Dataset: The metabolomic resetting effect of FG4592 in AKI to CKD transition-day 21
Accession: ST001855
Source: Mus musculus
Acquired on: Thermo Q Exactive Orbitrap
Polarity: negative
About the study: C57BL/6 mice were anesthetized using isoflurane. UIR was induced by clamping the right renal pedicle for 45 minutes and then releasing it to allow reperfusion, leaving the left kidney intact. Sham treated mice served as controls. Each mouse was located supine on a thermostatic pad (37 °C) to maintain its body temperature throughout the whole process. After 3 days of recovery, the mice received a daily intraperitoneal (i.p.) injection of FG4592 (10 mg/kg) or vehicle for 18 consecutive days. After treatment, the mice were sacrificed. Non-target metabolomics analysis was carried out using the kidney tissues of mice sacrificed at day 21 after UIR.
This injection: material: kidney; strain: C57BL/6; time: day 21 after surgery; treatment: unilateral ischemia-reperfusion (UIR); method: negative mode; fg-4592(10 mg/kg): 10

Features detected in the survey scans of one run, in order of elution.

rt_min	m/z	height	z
5.60	273.891	6.3e4	-
5.60	436.588	4.6e4	-
5.61	204.030	6.5e5	1
5.61	359.096	3.9e4	-
5.61	332.077	3.5e4	-
5.62	233.012	2.1e5	1
5.62	292.119	4.3e4	-
5.63	324.073	1.1e5	-
5.63	327.095	4.8e4	-
5.63	158.977	5.6e5	-
5.63	116.927	4.4e5	-
5.63	350.055	1.8e5	1
5.63	211.988	1.5e5	-
5.63	967.886	6.8e4	2
5.63	272.884	5.4e4	-
5.63	410.150	4.2e4	-
5.63	260.114	4.0e4	-
5.63	213.879	3.7e4	-
5.64	112.984	4.6e5	-
5.64	244.028	3.8e5	1
5.64	436.173	2.5e5	1
5.64	295.130	1.2e5	-
5.64	222.077	1.1e5	-
5.64	213.985	1.0e5	-
5.64	500.237	7.5e4	-
5.64	225.076	4.7e4	-
5.65	233.103	4.7e4	-
5.66	296.100	2.8e5	1
5.66	210.026	1.8e5	1
5.66	200.092	5.2e4	-
5.66	332.126	5.0e4	-
5.66	245.060	4.2e4	-
5.67	281.089	7.2e4	-
5.68	381.050	4.6e4	-
5.69	400.198	4.9e4	-
5.71	134.060	1.6e5	-
5.71	411.127	1.6e5	1
5.72	116.927	4.7e5	-
5.72	204.981	4.0e5	1
5.72	389.121	2.5e5	1
5.72	426.050	2.1e5	1
5.72	653.258	1.8e5	1
5.72	362.102	1.4e5	1
5.72	410.087	8.2e4	-
5.72	580.613	6.8e4	-
5.72	394.112	6.6e4	-
5.72	266.104	5.7e4	-
5.72	241.976	5.0e4	-
5.72	576.108	4.7e4	-
5.72	293.055	4.3e4	-
5.72	243.124	3.7e4	-
5.73	304.079	2.6e5	1
5.73	190.050	2.3e5	-
5.73	214.108	1.4e5	-
5.73	146.922	7.0e4	-
5.73	783.852	5.7e4	2
5.73	278.103	5.2e4	-
5.73	325.045	5.1e4	-
5.73	176.057	5.1e4	-
5.73	303.084	4.8e4	-
5.73	206.082	4.7e4	-
5.73	394.099	3.5e4	-
5.75	420.142	5.1e5	-
5.75	104.034	2.0e5	-
5.75	267.074	1.8e5	-
5.75	208.064	1.2e5	-
5.75	248.096	1.1e5	-
5.75	387.167	9.1e4	-
5.75	219.077	8.0e4	-
5.75	142.032	4.3e4	-
5.75	203.001	3.9e4	-
5.78	134.893	6.2e5	-
5.78	116.070	5.4e5	-
5.78	112.984	4.9e5	-
5.78	357.110	3.3e5	1
5.78	179.047	1.8e5	-
5.78	246.038	1.2e5	-
5.78	148.039	1.0e5	-
5.78	132.044	9.1e4	-
5.78	396.189	8.7e4	-
5.78	307.140	8.6e4	-
5.78	377.109	7.5e4	-
5.78	292.032	7.3e4	-
5.78	214.027	5.9e4	-
5.78	202.995	5.0e4	-
5.78	243.135	4.8e4	-
5.78	273.092	4.7e4	-
5.78	175.984	4.7e4	-
5.78	379.092	4.6e4	-
5.78	245.096	4.1e4	-
5.81	445.148	5.1e5	1
5.81	218.996	2.0e5	-
5.81	232.028	1.4e5	-
5.81	366.015	7.3e4	-
5.81	393.003	4.0e4	-
5.81	177.984	3.5e4	-
5.81	213.025	3.5e4	-
5.82	302.066	7.1e5	1
5.82	266.090	3.2e5	-
5.82	329.085	2.2e5	-
5.82	401.157	3.7e4	-
5.82	296.114	6.0e5	1
5.82	279.996	5.5e5	1
5.82	122.023	5.3e5	-
5.82	117.018	2.4e5	-
5.82	284.089	1.2e5	-
5.82	249.001	9.4e4	-
5.82	372.094	8.9e4	-
5.82	396.127	8.0e4	-
5.82	186.076	6.2e4	-
5.82	424.084	5.2e4	-
5.82	253.072	5.0e4	-
5.84	130.050	2.2e5	-
5.84	221.989	4.4e4	-
5.84	359.110	3.7e4	-
5.85	233.012	6.3e5	1
5.85	134.893	5.2e5	-
5.85	186.113	3.1e5	1
5.85	222.026	2.7e5	-
5.85	258.044	9.0e4	-
5.85	188.092	6.3e4	-
5.85	257.151	5.3e4	-
5.86	148.006	9.7e4	-
5.86	554.141	4.2e4	-
5.86	229.155	3.5e4	-
5.87	545.948	5.1e4	-
5.87	181.991	4.7e4	-
5.89	260.150	2.7e5	1
5.89	307.124	9.9e4	-
5.89	547.945	4.7e4	-
5.89	278.115	3.4e4	-
5.90	116.034	2.3e5	-
5.90	104.034	2.0e5	-
5.90	249.007	1.9e5	-
5.90	406.912	8.8e4	-
5.90	290.968	4.7e4	-
5.90	392.935	4.3e4	-
5.91	286.973	6.4e5	1
5.91	652.899	6.2e5	1
5.91	385.946	4.8e5	1
5.91	422.876	2.2e5	1
5.91	360.924	1.7e5	1
5.91	405.873	1.6e5	1
5.91	239.997	1.4e5	-
5.91	358.927	1.4e5	-
5.91	389.940	1.4e5	-
5.91	221.093	1.1e5	-
5.91	408.909	1.1e5	-
5.91	249.063	9.9e4	-
5.91	175.024	9.8e4	-
5.91	426.869	6.9e4	-
5.91	775.620	5.8e4	2
5.91	410.906	5.5e4	-
5.91	324.927	5.4e4	-
5.91	195.040	5.2e4	-
5.91	498.913	5.1e4	-
5.91	250.072	5.1e4	-
5.91	656.892	4.9e4	-
5.91	496.916	4.9e4	-
5.91	409.867	4.8e4	-
5.91	330.167	3.9e4	-
5.92	220.061	3.3e5	1
5.92	214.108	1.6e5	-
5.92	151.050	8.9e4	-
5.92	525.975	6.1e4	-
5.92	775.870	5.7e4	-
5.92	324.967	4.6e4	-
5.92	227.997	3.8e4	-
5.93	527.973	6.6e4	-
5.93	209.104	4.1e4	-
5.94	495.120	3.5e5	1
5.94	241.119	1.8e5	1
5.94	415.232	7.2e4	-
5.94	292.119	3.6e4	-
5.95	202.017	5.7e5	1
5.95	172.097	5.5e5	1
5.95	134.046	4.2e5	-
5.95	192.913	1.8e5	-
5.95	348.087	1.6e5	-
5.95	194.910	1.0e5	-
5.95	156.936	9.2e4	-
5.95	545.130	6.4e4	-
5.97	399.145	4.0e5	1
5.97	363.167	1.4e5	1
5.97	230.012	8.9e4	-
5.97	256.119	7.3e4	-
5.97	335.135	5.8e4	-
5.97	289.166	3.7e4	-
5.97	414.200	3.7e4	-
5.97	158.933	3.5e4	-
5.98	112.984	4.6e5	-
5.98	144.065	2.0e5	-
5.98	610.609	1.7e5	2
5.98	325.087	5.1e4	-
5.98	190.050	4.7e4	-
5.98	120.044	3.7e4	-
5.99	144.044	6.5e5	-
5.99	164.034	2.1e5	-
5.99	240.033	4.6e4	-
5.99	265.083	4.3e4	-
